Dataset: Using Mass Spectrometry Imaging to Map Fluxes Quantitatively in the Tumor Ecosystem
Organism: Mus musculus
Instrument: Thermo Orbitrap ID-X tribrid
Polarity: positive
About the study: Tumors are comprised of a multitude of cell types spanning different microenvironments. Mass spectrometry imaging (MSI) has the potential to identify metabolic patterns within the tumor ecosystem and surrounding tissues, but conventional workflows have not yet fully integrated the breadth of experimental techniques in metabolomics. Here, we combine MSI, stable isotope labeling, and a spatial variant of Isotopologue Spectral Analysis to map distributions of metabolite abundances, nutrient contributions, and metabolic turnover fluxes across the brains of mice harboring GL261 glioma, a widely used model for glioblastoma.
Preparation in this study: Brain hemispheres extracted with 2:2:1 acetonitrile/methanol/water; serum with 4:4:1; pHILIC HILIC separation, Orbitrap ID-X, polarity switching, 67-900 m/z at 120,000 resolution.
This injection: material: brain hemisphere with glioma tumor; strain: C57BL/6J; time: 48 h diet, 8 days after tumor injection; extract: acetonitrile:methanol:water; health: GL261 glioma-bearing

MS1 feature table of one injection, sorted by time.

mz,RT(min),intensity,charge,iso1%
194.117,7.70,4.4e3,-,-
365.207,7.70,3.3e3,-,-
810.681,7.70,3.0e3,-,-
104.070,7.73,6.6e4,1,15
84.044,7.73,5.9e4,-,-
90.055,7.73,4.7e4,-,-
127.073,7.73,3.9e4,-,-
133.080,7.73,3.5e4,1,10
136.062,7.73,3.1e4,-,-
86.059,7.73,2.8e4,-,-
138.091,7.73,1.7e4,-,-
190.107,7.73,1.6e4,-,-
131.053,7.73,1.6e4,-,-
74.096,7.73,1.3e4,-,-
148.080,7.73,1.2e4,-,-
137.046,7.73,1.1e4,-,-
129.066,7.73,1.0e4,-,-
505.084,7.73,9.2e3,-,-
162.112,7.73,8.6e3,-,-
120.065,7.73,7.3e3,-,-
153.040,7.73,6.6e3,-,-
100.112,7.73,6.1e3,-,-
189.123,7.73,4.9e3,-,-
152.055,7.76,4.3e4,-,-
442.043,7.76,4.2e4,-,-
749.106,7.76,2.0e4,-,-
106.086,7.76,1.6e4,-,-
540.029,7.76,1.5e4,-,-
121.086,7.76,1.3e4,-,-
618.074,7.76,1.1e4,-,-
202.228,7.76,9.5e3,-,-
131.118,7.76,8.5e3,-,-
787.090,7.76,8.0e3,-,-
408.107,7.76,6.1e3,-,-
405.162,7.76,5.5e3,-,-
163.133,7.76,5.4e3,-,-
91.016,7.76,5.0e3,-,-
562.011,7.76,4.9e3,-,-
276.144,7.76,4.8e3,-,-
575.153,7.76,4.5e3,-,-
